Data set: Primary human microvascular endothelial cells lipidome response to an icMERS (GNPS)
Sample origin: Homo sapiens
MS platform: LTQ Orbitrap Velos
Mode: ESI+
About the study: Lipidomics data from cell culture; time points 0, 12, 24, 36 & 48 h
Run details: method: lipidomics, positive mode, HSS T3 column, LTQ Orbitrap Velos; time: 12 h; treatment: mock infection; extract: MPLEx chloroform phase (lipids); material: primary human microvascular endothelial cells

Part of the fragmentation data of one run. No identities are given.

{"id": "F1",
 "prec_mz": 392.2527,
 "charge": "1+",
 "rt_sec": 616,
 "peak_mz": [207.1123, 308.1957, 374.2425, 392.2531],
 "height": [5.93, 100.00, 40.55, 20.78]}

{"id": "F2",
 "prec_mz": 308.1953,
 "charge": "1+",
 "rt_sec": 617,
 "peak_mz": [102.0908, 207.1123, 224.1388, 290.1856, 308.1958],
 "height": [3.17, 54.93, 35.45, 3.54, 100.00]}

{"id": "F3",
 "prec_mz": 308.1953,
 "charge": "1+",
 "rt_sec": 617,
 "peak_mz": [207.0897, 224.1301, 225.1088, 290.1564, 291.1491, 308.1972],
 "height": [100.00, 45.26, 9.17, 13.16, 13.72, 15.37]}

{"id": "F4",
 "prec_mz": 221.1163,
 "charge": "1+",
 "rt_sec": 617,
 "peak_mz": [125.0594, 137.0593, 147.0800, 151.0750, 151.1112, 161.0956, 165.0541, 165.0909, 175.1111, 179.1062, 193.1217, 203.1063, 203.1425, 221.1167],
 "height": [1.05, 5.82, 1.80, 2.28, 1.46, 0.95, 23.51, 1.64, 2.49, 9.97, 12.63, 1.38, 1.63, 100.00]}

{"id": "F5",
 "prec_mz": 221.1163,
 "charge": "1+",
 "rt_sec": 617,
 "peak_mz": [163.1445, 165.0471, 179.0972, 193.1880, 203.1257],
 "height": [5.98, 100.00, 5.11, 15.01, 30.22]}

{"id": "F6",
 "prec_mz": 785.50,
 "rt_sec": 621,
 "peak_mz": [133.0856, 139.0723, 177.1117, 227.2000],
 "height": [24.87, 10.26, 5.15, 100.00]}

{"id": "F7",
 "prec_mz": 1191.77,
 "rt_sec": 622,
 "peak_mz": [773.6961, 836.4663, 869.6296, 893.4380, 905.4725, 992.5517, 1098.0392, 1100.9987, 1114.6533, 1126.9863, 1131.7445, 1159.4075, 1168.5941, 1173.8807, 1174.6603, 1175.5070, 1182.7361, 1191.7766],
 "height": [33.86, 25.90, 30.47, 29.08, 27.61, 27.61, 23.54, 41.26, 32.71, 66.55, 56.64, 35.01, 68.36, 53.91, 44.21, 23.03, 23.78, 100.00]}

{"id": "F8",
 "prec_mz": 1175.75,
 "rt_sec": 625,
 "peak_mz": [515.4432, 804.4299, 856.9100, 861.4178, 865.8236, 884.8686, 917.9981, 931.7670, 1058.1135, 1058.7867, 1081.9202, 1091.1444, 1097.7820, 1115.6715, 1132.4357, 1139.6089, 1140.9707, 1158.9264],
 "height": [12.16, 16.65, 13.22, 12.41, 15.54, 100.00, 14.58, 12.15, 17.44, 21.77, 26.68, 11.64, 13.16, 16.81, 11.76, 46.61, 13.65, 22.41]}

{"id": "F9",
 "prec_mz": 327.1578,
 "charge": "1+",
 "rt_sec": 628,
 "peak_mz": [205.0855, 281.1166, 309.1477],
 "height": [56.69, 4.57, 100.00]}

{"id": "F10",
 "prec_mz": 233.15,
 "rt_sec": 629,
 "peak_mz": [107.1002, 109.1408, 121.0851, 135.0599, 137.1648, 149.1178, 151.1765, 159.2046, 163.1271, 173.1529, 175.1553, 177.0941, 187.1183, 189.1763, 191.1977, 205.2319, 215.1236],
 "height": [7.93, 11.73, 10.22, 46.51, 10.19, 53.56, 5.69, 4.16, 67.72, 4.71, 12.21, 50.54, 9.74, 6.15, 28.22, 30.59, 100.00]}

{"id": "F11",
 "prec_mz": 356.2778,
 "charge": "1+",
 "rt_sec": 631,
 "peak_mz": [227.1396, 234.1925, 300.2690, 320.3207, 338.2977, 339.2569, 356.2792],
 "height": [100.00, 4.20, 5.08, 8.05, 22.45, 72.31, 9.35]}

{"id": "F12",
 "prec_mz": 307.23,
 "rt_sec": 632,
 "peak_mz": [123.1539, 137.0607, 165.2167, 177.1709, 207.1461, 223.1859, 224.2621, 243.2001, 249.2596, 251.1982, 261.2425, 271.2194, 279.2868, 289.1929, 290.0822],
 "height": [6.38, 4.26, 4.00, 4.24, 18.15, 5.22, 9.64, 10.19, 4.31, 4.87, 5.69, 24.01, 5.57, 100.00, 5.88]}
